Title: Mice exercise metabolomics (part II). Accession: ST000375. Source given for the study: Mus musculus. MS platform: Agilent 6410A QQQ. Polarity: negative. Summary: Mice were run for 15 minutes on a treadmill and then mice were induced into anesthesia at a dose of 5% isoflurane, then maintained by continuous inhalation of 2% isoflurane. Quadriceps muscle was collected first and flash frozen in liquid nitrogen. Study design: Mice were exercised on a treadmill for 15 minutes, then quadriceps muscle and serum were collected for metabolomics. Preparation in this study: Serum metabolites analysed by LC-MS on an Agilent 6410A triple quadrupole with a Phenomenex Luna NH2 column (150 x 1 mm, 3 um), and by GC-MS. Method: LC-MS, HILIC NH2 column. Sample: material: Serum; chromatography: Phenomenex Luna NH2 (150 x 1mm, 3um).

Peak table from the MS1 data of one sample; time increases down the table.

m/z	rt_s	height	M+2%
880.023	1838	7.8e2	-
330.978	1839	1.1e3	-
212.931	1840	1.1e3	-
259.926	1840	8.4e2	-
233.929	1841	2.0e3	-
345.094	1841	1.2e3	-
225.085	1841	7.5e2	-
274.055	1842	1.6e3	-
174.960	1842	1.3e3	-
255.829	1842	9.9e2	-
253.017	1843	9.9e2	-
177.042	1844	1.5e3	-
326.032	1845	9.2e2	-
332.924	1845	9.1e2	-
143.111	1846	1.8e3	-
271.089	1846	9.5e2	-
694.959	1846	8.7e2	-
171.145	1848	1.8e3	-
173.962	1848	1.5e3	-
314.913	1848	1.1e3	-
250.984	1848	1.0e3	-
234.008	1848	8.0e2	-
341.034	1849	8.7e2	-
394.977	1849	8.4e2	-
185.156	1849	7.5e2	-
274.058	1850	1.6e3	-
272.890	1850	1.3e3	-
329.100	1850	1.0e3	-
331.926	1850	7.8e2	-
311.915	1850	7.7e2	-
255.825	1851	8.3e2	-
417.076	1852	1.9e3	-
256.240	1852	1.4e3	-
332.920	1852	9.3e2	-
130.997	1852	8.9e2	-
594.966	1852	7.7e2	-
288.069	1852	7.1e2	-
262.072	1853	1.0e3	-
331.108	1853	7.6e2	-
227.205	1854	1.5e3	-
290.909	1854	8.0e2	-
644.960	1854	7.6e2	-
325.023	1855	2.1e3	-
744.955	1855	1.0e3	-
276.938	1855	7.5e2	-
195.038	1856	1.0e3	-
806.991	1857	1.0e3	-
199.176	1857	9.9e2	-
199.809	1858	8.9e2	-
211.937	1858	8.6e2	-
233.043	1858	7.5e2	-
327.019	1859	1.1e3	-
276.053	1859	7.5e2	-
235.185	1860	1.3e3	-
230.994	1861	8.0e2	-
339.035	1862	1.6e3	-
331.106	1862	8.7e2	-
248.048	1863	2.2e3	-
177.045	1863	1.4e3	-
271.160	1863	8.3e2	-
197.813	1864	2.0e3	-
136.941	1864	1.5e3	-
316.066	1864	8.4e2	-
234.005	1864	8.2e2	-
211.067	1865	9.4e2	-
250.045	1865	7.6e2	-
329.097	1866	1.1e3	-
275.110	1866	1.0e3	-
284.272	1866	9.5e2	-
313.912	1866	7.5e2	-
314.910	1868	1.3e3	-
250.984	1868	9.5e2	-
272.885	1869	1.3e3	-
330.981	1869	8.7e2	-
253.018	1869	7.7e2	-
327.023	1869	7.5e2	-
194.910	1870	2.2e3	-
345.093	1870	1.1e3	-
310.904	1870	8.7e2	-
116.932	1870	8.2e2	-
365.034	1870	7.7e2	-
594.962	1870	7.4e2	-
256.237	1871	1.6e3	-
261.130	1871	7.8e2	-
271.090	1873	1.3e3	-
136.895	1873	1.0e3	-
262.067	1873	9.5e2	-
487.292	1873	7.1e2	-
171.141	1874	1.8e3	-
121.031	1874	1.0e3	-
287.914	1875	1.5e3	-
196.909	1875	9.3e2	-
336.902	1876	2.0e3	-
174.961	1876	1.4e3	-
255.827	1876	8.2e2	-
958.973	1877	1.8e3	-
262.068	1878	9.0e2	-
380.978	1878	7.3e2	-
235.185	1879	1.3e3	-
280.988	1880	8.3e2	-
